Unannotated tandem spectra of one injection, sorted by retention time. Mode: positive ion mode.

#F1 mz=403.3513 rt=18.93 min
[167.175 6]|[175.060 14]|[177.153 11]|[209.223 10]|[235.117 6]
[241.139 12]|[245.184 28]|[277.234 13]|[291.147 9]|[303.322 21]
[320.306 8]|[329.163 18]|[345.125 19]|[347.253 26]|[359.269 19]
[361.135 4]|[367.266 16]|[371.268 22]|[385.348 100]|[386.111 33]

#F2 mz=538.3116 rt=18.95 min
[183.979 7]|[283.165 1]|[313.244 1]|[339.955 1]|[397.226 100]
[397.893 5]|[480.372 1]|[493.418 6]|[505.086 3]|[520.302 33]
[521.182 10]

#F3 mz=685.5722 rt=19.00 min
[198.124 10]|[199.104 13]|[211.185 10]|[243.162 7]|[257.148 12]
[263.291 7]|[280.228 12]|[294.297 12]|[295.247 21]|[296.186 18]
[298.240 8]|[329.177 9]|[341.021 14]|[342.038 29]|[355.045 24]
[356.077 37]|[387.295 9]|[429.035 45]|[430.061 100]|[604.588 8]
[609.431 44]|[610.175 7]|[625.709 12]|[626.466 12]|[627.418 77]
[640.344 12]|[667.381 29]|[668.549 8]

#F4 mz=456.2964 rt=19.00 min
[92.880 2]|[93.072 2]|[95.085 2]|[109.101 2]|[155.010 3]
[184.073 10]|[228.017 2]|[257.243 3]|[282.279 3]|[284.286 5]
[290.801 2]|[313.273 30]|[314.275 20]|[315.279 100]|[317.006 2]
[323.829 2]|[325.195 4]|[347.191 2]

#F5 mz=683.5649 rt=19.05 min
[172.091 21]|[193.073 8]|[198.088 45]|[210.093 20]|[211.103 6]
[212.091 10]|[228.099 20]|[242.102 10]|[256.111 22]|[263.219 7]
[269.164 20]|[276.207 15]|[277.175 9]|[280.224 52]|[286.165 15]
[292.207 13]|[294.215 78]|[296.232 21]|[316.160 8]|[328.246 7]
[354.308 37]|[355.263 7]|[369.252 10]|[386.283 21]|[606.920 7]
[607.545 30]|[624.687 15]|[625.527 100]

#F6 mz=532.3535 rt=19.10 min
[93.070 2]|[95.085 2]|[105.070 1]|[107.085 1]|[119.085 1]
[121.101 2]|[135.116 1]|[319.109 4]|[360.315 1]|[375.171 100]
[389.305 9]|[390.307 9]|[391.310 50]|[431.234 78]|[487.296 30]
[532.352 5]

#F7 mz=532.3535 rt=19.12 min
[375.182 2]|[389.239 3]|[390.381 4]|[391.270 20]|[392.130 1]
[431.154 26]|[487.198 100]|[488.092 2]|[514.273 6]

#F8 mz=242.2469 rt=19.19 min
[152.993 6]|[161.164 5]|[171.995 5]|[179.082 6]|[186.090 9]
[195.100 11]|[200.112 34]|[224.268 100]|[225.122 88]

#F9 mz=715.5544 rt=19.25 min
[184.015 4]|[208.919 15]|[226.133 4]|[230.214 5]|[296.298 3]
[354.273 5]|[362.355 4]|[378.217 14]|[430.154 4]|[447.985 4]
[449.087 7]|[515.341 3]|[530.414 5]|[566.338 4]|[574.589 7]
[592.409 4]|[617.439 3]|[628.320 7]|[630.321 11]|[654.307 6]
[655.331 5]|[656.614 10]|[657.514 100]|[672.478 6]|[679.379 4]
[683.552 4]|[697.454 45]|[698.363 49]

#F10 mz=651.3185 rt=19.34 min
[91.054 2]|[93.070 1]|[95.085 1]|[105.069 1]|[107.049 4]
[131.085 1]|[147.116 1]|[163.111 44]|[184.073 4]|[203.142 3]
[219.174 100]|[321.028 2]|[351.038 2]|[377.090 7]|[407.102 1]
[433.153 1]|[483.131 3]|[539.194 10]|[595.256 12]

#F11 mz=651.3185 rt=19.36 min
[203.132 3]|[219.056 30]|[341.324 2]|[394.205 1]|[433.160 3]
[539.232 2]|[595.239 100]|[596.131 1]

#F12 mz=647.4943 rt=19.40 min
[94.026 2]|[108.042 2]|[151.096 4]|[164.104 2]|[165.112 4]
[184.073 85]|[185.076 12]|[194.115 18]|[205.143 2]|[206.114 75]
[220.130 85]|[233.138 14]|[234.146 2]|[236.125 2]|[250.141 100]
[280.151 62]|[294.167 1]|[318.240 22]|[320.255 25]|[333.227 3]
[334.234 3]|[350.229 31]|[352.245 5]|[379.255 3]|[393.272 3]
[491.383 1]|[547.408 2]|[647.495 57]

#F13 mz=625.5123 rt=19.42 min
[106.861 3]|[121.100 3]|[128.142 3]|[143.022 2]|[171.150 3]
[184.073 100]|[185.077 19]|[185.164 2]|[238.984 2]|[256.070 2]
[277.218 4]|[279.230 3]|[295.274 5]|[296.261 3]|[300.684 3]
[467.384 10]|[484.372 3]|[507.415 12]|[554.493 2]|[589.493 8]
[589.821 2]|[594.939 2]|[607.503 19]|[625.517 12]

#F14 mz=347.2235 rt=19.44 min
[170.026 11]|[204.071 2]|[206.024 30]|[208.167 1]|[264.131 36]
[311.340 1]|[330.199 100]

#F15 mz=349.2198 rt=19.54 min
[142.168 2]|[170.069 12]|[206.062 3]|[207.150 3]|[208.048 34]
[208.982 2]|[265.280 4]|[266.111 41]|[331.290 7]|[332.216 100]
[333.128 5]|[349.224 27]

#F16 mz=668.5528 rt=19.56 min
[146.981 23]|[184.073 9]|[225.033 5]|[332.729 3]|[341.300 5]
[463.333 3]|[464.088 2]|[465.245 3]|[466.241 5]|[485.322 100]
[597.061 2]|[602.354 2]|[609.314 53]|[650.371 3]

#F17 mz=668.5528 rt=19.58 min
[225.143 59]|[229.051 8]|[235.976 17]|[237.866 17]|[257.123 29]
[268.019 9]|[288.196 23]|[403.085 11]|[419.400 64]|[433.349 27]
[465.534 19]|[485.359 33]|[488.281 12]|[500.148 22]|[505.244 16]
[513.375 8]|[562.013 14]|[568.100 19]|[582.512 11]|[609.411 99]
[612.255 14]|[613.392 46]|[632.447 26]|[638.497 59]|[650.469 100]
[651.344 28]

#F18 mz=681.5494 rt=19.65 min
[184.004 12]|[328.365 11]|[331.365 21]|[338.421 16]|[341.330 36]
[395.467 23]|[415.322 11]|[421.282 12]|[431.018 20]|[437.389 13]
[463.518 17]|[465.288 34]|[500.376 14]|[548.232 11]|[561.464 23]
[565.421 26]|[567.551 13]|[569.352 46]|[584.243 48]|[596.377 22]
[607.173 12]|[622.305 24]|[624.325 16]|[637.787 19]|[649.483 18]
[654.097 11]|[663.467 100]|[664.467 63]

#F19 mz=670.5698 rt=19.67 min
[158.963 32]|[203.011 21]|[214.221 22]|[292.988 22]|[329.207 44]
[341.197 80]|[349.210 60]|[383.410 75]|[392.112 41]|[429.146 25]
[433.075 42]|[486.401 47]|[488.424 24]|[505.410 31]|[511.382 30]
[529.481 46]|[545.097 29]|[547.539 42]|[572.234 30]|[573.607 84]
[584.076 88]|[592.718 34]|[610.460 52]|[611.138 59]|[612.374 27]
[626.364 45]|[653.565 100]|[655.394 32]

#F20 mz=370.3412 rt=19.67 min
[106.086 5]|[116.968 21]|[153.092 4]|[156.924 3]|[189.005 4]
[195.036 100]|[195.108 3]|[250.773 3]|[255.229 4]|[284.823 5]
[310.995 7]|[328.080 15]|[328.229 4]

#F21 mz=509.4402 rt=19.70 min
[222.980 3]|[265.166 2]|[321.222 3]|[339.335 3]|[341.302 4]
[342.376 4]|[365.159 1]|[389.331 1]|[397.230 2]|[411.369 3]
[421.303 23]|[422.338 100]|[423.137 3]|[449.122 3]|[453.185 26]
[454.253 4]|[463.341 1]|[491.319 13]|[492.495 2]

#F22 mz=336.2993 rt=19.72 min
[96.104 4]|[125.119 3]|[197.104 5]|[208.208 9]|[215.132 9]
[224.152 2]|[236.066 14]|[240.953 8]|[252.269 6]|[254.110 2]
[291.305 8]|[293.117 100]|[295.067 5]|[301.268 8]|[305.222 6]
[318.212 12]|[333.943 5]

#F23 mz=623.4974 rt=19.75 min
[120.967 1]|[128.953 3]|[176.992 6]|[184.073 100]|[185.077 18]
[203.052 11]|[265.008 27]|[271.010 1]|[273.179 2]|[279.233 2]
[283.018 64]|[292.227 3]|[341.304 39]|[357.056 5]|[362.873 1]
[368.312 1]|[373.237 2]|[381.297 8]|[395.216 2]|[443.253 69]
[461.262 18]|[605.303 9]|[623.499 25]

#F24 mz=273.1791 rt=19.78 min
[116.968 3]|[203.141 1]|[217.158 10]|[255.173 1]|[255.210 1]
[273.180 100]

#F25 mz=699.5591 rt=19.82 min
[268.107 12]|[409.458 11]|[418.472 10]|[439.294 14]|[453.240 10]
[465.971 10]|[484.406 24]|[488.335 15]|[509.292 11]|[521.386 14]
[526.072 13]|[537.385 9]|[558.066 9]|[559.475 14]|[612.284 12]
[614.673 21]|[642.464 25]|[643.478 38]|[644.288 34]|[648.569 9]
[656.556 26]|[657.379 49]|[667.472 38]|[672.466 19]|[681.612 100]
[682.627 34]|[683.544 13]|[694.711 9]

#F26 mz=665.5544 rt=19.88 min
[98.980 2]|[150.089 7]|[164.920 15]|[180.099 44]|[184.073 51]
[185.076 9]|[194.114 100]|[195.878 2]|[220.129 4]|[222.109 9]
[223.117 46]|[224.125 20]|[252.119 4]|[261.080 2]|[270.243 4]
[277.215 5]|[296.145 8]|[297.149 5]|[301.287 3]|[313.120 6]
[336.249 14]|[338.265 5]|[349.947 2]|[350.229 16]|[352.244 32]
[395.247 5]|[537.361 3]

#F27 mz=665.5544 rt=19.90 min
[328.368 11]|[331.116 6]|[343.276 6]|[352.378 18]|[414.105 19]
[415.089 11]|[429.005 19]|[490.278 19]|[503.161 15]|[509.109 29]
[525.128 28]|[564.527 15]|[578.053 7]|[605.184 100]|[609.278 18]
[619.516 28]|[633.184 10]|[637.926 13]|[647.517 18]|[648.516 7]

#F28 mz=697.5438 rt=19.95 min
[357.372 18]|[373.181 21]|[379.384 21]|[393.128 28]|[420.065 18]
[430.172 24]|[441.256 28]|[458.198 28]|[479.341 18]|[515.439 27]
[527.224 19]|[529.576 28]|[557.407 38]|[573.489 30]|[574.533 18]
[583.444 19]|[600.572 52]|[611.312 33]|[618.576 25]|[638.655 31]
[639.480 75]|[642.620 36]|[654.313 38]|[655.718 33]|[679.506 42]
[680.479 100]|[681.500 47]|[689.377 32]

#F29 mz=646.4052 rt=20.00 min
[184.064 100]|[194.237 2]|[383.006 3]|[390.212 4]|[446.736 2]
[461.516 3]|[466.313 3]|[467.428 3]|[505.596 4]|[528.463 2]
[531.347 3]|[534.308 3]|[540.289 4]|[547.435 3]|[548.770 5]
[587.528 4]|[604.341 2]|[610.458 2]|[615.945 2]|[628.446 6]
[629.642 4]|[630.643 2]

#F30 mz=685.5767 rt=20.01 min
[172.085 12]|[210.084 10]|[281.305 7]|[282.240 12]|[294.258 11]
[295.213 13]|[296.148 27]|[298.235 9]|[316.226 8]|[330.115 11]
[340.998 7]|[354.984 10]|[370.318 8]|[372.331 7]|[429.123 11]
[430.119 23]|[431.157 10]|[438.431 7]|[491.445 7]|[509.374 12]
[524.329 11]|[591.532 15]|[609.571 47]|[625.428 8]|[626.378 20]
[627.472 100]|[667.425 14]|[668.461 15]

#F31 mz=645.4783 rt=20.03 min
[183.965 95]|[251.017 3]|[259.080 3]|[263.133 4]|[269.159 3]
[298.337 7]|[311.033 6]|[313.236 4]|[315.007 7]|[406.398 8]
[416.072 5]|[460.280 5]|[463.344 3]|[465.370 8]|[498.161 6]
[519.311 9]|[531.590 3]|[545.775 9]|[563.257 10]|[578.367 3]
[585.619 22]|[586.366 18]|[587.488 8]|[602.443 3]|[614.527 4]
[627.485 11]|[628.877 5]|[645.474 100]

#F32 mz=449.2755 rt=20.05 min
[151.080 3]|[177.092 4]|[184.069 3]|[193.092 5]|[204.135 6]
[210.232 3]|[223.240 2]|[229.244 3]|[243.144 8]|[283.147 2]
[320.333 2]|[322.325 3]|[323.224 2]|[337.256 3]|[372.284 3]
[389.262 3]|[390.304 2]|[391.175 3]|[393.057 100]|[394.034 5]
[403.388 3]|[405.230 9]|[406.230 5]|[413.075 4]|[417.437 5]
[430.370 7]|[431.327 55]|[432.439 20]

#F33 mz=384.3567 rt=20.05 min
[95.085 53]|[100.086 36]|[103.075 100]|[109.101 61]|[163.151 39]
[248.243 45]|[275.151 32]|[330.254 35]|[345.155 38]|[366.321 69]

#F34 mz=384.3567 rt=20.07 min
[144.997 28]|[199.142 28]|[201.042 29]|[210.168 22]|[221.103 30]
[240.266 14]|[243.103 9]|[245.881 10]|[255.236 17]|[273.170 22]
[288.362 11]|[293.195 28]|[294.151 35]|[299.283 36]|[302.266 80]
[311.218 31]|[319.665 31]|[349.334 29]|[354.351 33]|[356.375 14]
[357.330 16]|[367.393 100]|[368.102 27]

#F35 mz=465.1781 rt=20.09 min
[113.009 1]|[128.923 2]|[177.208 1]|[194.920 2]|[212.984 28]
[239.246 2]|[258.974 100]|[313.392 2]|[314.325 2]|[339.097 1]
[350.157 1]|[389.220 1]|[402.801 2]|[409.187 35]|[420.450 1]
[421.408 2]|[429.276 2]|[433.447 2]|[446.391 7]|[447.388 13]
[448.472 6]

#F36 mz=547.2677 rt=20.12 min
[164.887 4]|[220.938 2]|[265.276 2]|[266.081 3]|[339.328 6]
[340.292 4]|[341.288 4]|[361.305 2]|[395.652 2]|[401.031 3]
[431.385 2]|[433.202 2]|[442.305 2]|[446.116 3]|[468.756 2]
[484.476 2]|[488.700 3]|[489.343 3]|[490.595 8]|[491.212 100]
[501.509 4]|[502.412 6]|[503.467 2]|[515.343 3]|[520.136 3]
[528.214 2]|[529.388 18]|[530.286 5]

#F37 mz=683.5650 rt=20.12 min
[155.078 3]|[170.085 6]|[172.075 21]|[193.077 8]|[210.086 20]
[228.220 4]|[256.229 3]|[259.183 4]|[276.215 10]|[277.189 11]
[279.296 3]|[280.244 15]|[286.235 4]|[292.245 8]|[293.340 4]
[294.201 71]|[296.264 17]|[312.301 4]|[316.177 19]|[354.312 14]
[355.323 4]|[369.294 6]|[386.296 12]|[589.477 3]|[607.480 12]
[623.456 6]|[624.440 34]|[625.528 100]

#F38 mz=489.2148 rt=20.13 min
[377.063 47]|[432.065 2]|[433.122 100]|[434.091 5]|[471.474 3]
[472.298 2]

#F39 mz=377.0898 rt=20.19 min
[146.932 1]|[279.049 1]|[320.979 100]

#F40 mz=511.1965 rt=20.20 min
[282.203 1]|[283.171 1]|[455.093 100]|[456.143 3]|[493.415 1]

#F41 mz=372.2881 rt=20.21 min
[204.047 8]|[283.356 66]|[314.198 17]|[315.979 13]|[337.369 23]
[354.297 100]

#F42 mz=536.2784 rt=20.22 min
[140.071 2]|[147.020 4]|[147.116 2]|[148.024 2]|[149.044 15]
[167.055 3]|[170.153 2]|[184.073 10]|[221.083 2]|[225.043 2]
[244.997 15]|[246.000 8]|[247.001 11]|[281.050 16]|[299.061 20]
[321.027 8]|[322.031 13]|[323.033 14]|[341.017 2]|[344.975 8]
[359.028 2]|[377.090 10]|[378.094 29]|[379.096 41]|[415.035 3]
[433.152 5]|[434.156 44]|[435.158 100]

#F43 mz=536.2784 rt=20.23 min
[170.123 18]|[241.127 8]|[266.166 11]|[268.035 11]|[271.940 17]
[297.965 9]|[308.188 22]|[341.289 14]|[359.681 12]|[393.288 18]
[407.220 19]|[417.785 19]|[427.361 31]|[434.174 95]|[435.174 60]
[438.313 18]|[444.346 20]|[449.434 13]|[450.203 14]|[471.546 21]
[475.113 10]|[479.374 25]|[491.908 28]|[495.083 72]|[503.182 40]
[517.365 30]|[518.173 61]|[519.181 100]

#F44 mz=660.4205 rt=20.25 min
[183.965 100]|[184.986 9]|[208.010 5]|[289.876 5]|[320.154 7]
[336.346 4]|[390.325 4]|[444.212 4]|[477.297 4]|[482.296 4]
[494.199 5]|[507.264 11]|[519.388 7]|[520.394 7]|[539.109 5]
[585.430 5]|[601.384 20]|[602.416 23]|[604.357 4]|[605.160 8]
[614.531 5]|[617.225 6]|[618.550 4]|[629.431 16]|[632.673 4]
[633.597 4]|[642.424 33]|[643.379 22]

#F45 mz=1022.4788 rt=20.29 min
[438.365 38]|[544.653 27]|[554.334 31]|[627.845 26]|[655.416 87]
[667.353 29]|[772.666 53]|[776.448 33]|[793.797 27]|[818.340 26]
[855.540 25]|[870.561 26]|[903.859 39]|[917.390 32]|[934.489 58]
[935.456 100]|[936.826 47]|[946.534 59]|[960.318 36]|[962.537 30]
[964.693 90]|[978.434 46]|[979.269 73]|[986.694 25]|[989.611 28]
[990.560 63]|[1003.706 84]|[1004.760 65]

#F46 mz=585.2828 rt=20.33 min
[338.207 11]|[349.290 10]|[368.711 8]|[383.178 9]|[385.349 14]
[403.135 8]|[434.927 8]|[448.392 9]|[449.368 23]|[468.865 8]
[477.543 9]|[481.395 9]|[487.454 15]|[496.434 8]|[497.435 13]
[503.456 12]|[511.306 12]|[521.425 63]|[522.510 14]|[525.289 10]
[526.379 10]|[527.161 11]|[539.547 24]|[540.454 13]|[556.229 19]
[566.347 32]|[567.482 100]|[568.331 79]

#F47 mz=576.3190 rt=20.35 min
[133.096 3]|[296.167 4]|[313.262 3]|[319.322 5]|[341.331 7]
[356.278 4]|[397.211 6]|[411.219 3]|[433.238 12]|[435.357 9]
[449.135 3]|[465.217 2]|[478.440 6]|[489.264 3]|[516.444 3]
[517.384 3]|[518.358 4]|[530.624 11]|[531.246 100]|[532.424 4]
[533.355 3]|[539.628 4]|[540.302 4]|[541.272 3]|[545.741 3]
[557.505 8]|[558.474 35]|[559.278 11]

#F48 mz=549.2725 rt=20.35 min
[104.107 52]|[105.110 8]|[120.966 2]|[126.133 1]|[171.008 1]
[184.073 100]|[185.076 17]|[193.947 1]|[207.997 9]|[232.226 1]
[262.730 1]|[290.827 1]|[297.094 1]|[313.067 1]|[317.316 1]
[342.307 11]|[387.673 1]|[433.135 1]|[444.256 6]|[461.261 6]
[462.266 30]|[522.988 1]|[531.360 7]

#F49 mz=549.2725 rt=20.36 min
[184.092 24]|[184.976 9]|[208.018 4]|[391.325 5]|[443.312 14]
[444.300 42]|[461.248 10]|[462.298 26]|[464.182 3]|[513.437 8]
[530.487 62]|[531.384 100]

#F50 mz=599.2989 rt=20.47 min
[162.005 39]|[187.209 17]|[201.227 41]|[259.289 19]|[265.292 17]
[286.101 28]|[287.117 39]|[302.278 25]|[314.098 100]|[343.154 23]
[360.065 34]|[368.375 7]|[383.128 24]|[410.401 9]|[413.302 18]
[450.352 38]|[459.358 50]|[475.393 30]|[495.346 27]|[518.367 33]
[540.953 42]|[543.183 29]|[544.257 6]|[553.384 63]|[557.461 17]
[580.540 93]|[581.292 84]|[582.457 48]

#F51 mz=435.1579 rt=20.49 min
[154.052 22]|[171.033 45]|[171.842 1]|[184.033 1]|[210.983 2]
[223.069 1]|[228.980 1]|[245.055 4]|[245.941 3]|[246.946 7]
[281.047 3]|[293.302 2]|[320.923 9]|[322.011 5]|[322.875 36]
[324.838 8]|[337.226 4]|[372.347 1]|[375.253 2]|[377.183 2]
[378.041 25]|[379.044 100]|[399.158 2]|[400.393 2]|[417.274 14]
[418.309 41]|[418.921 1]

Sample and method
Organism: Mus musculus
Instrument: LTQ Orbitrap Velos
Sample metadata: method: LC-MS/MS lipidomics, positive mode, C18 150 mm; material: brain cortex; extract: MPLEx chloroform/methanol, lipid phase; treatment: West Nile virus E218A mutant; strain: C57BL/6J; time: 6 days
Title: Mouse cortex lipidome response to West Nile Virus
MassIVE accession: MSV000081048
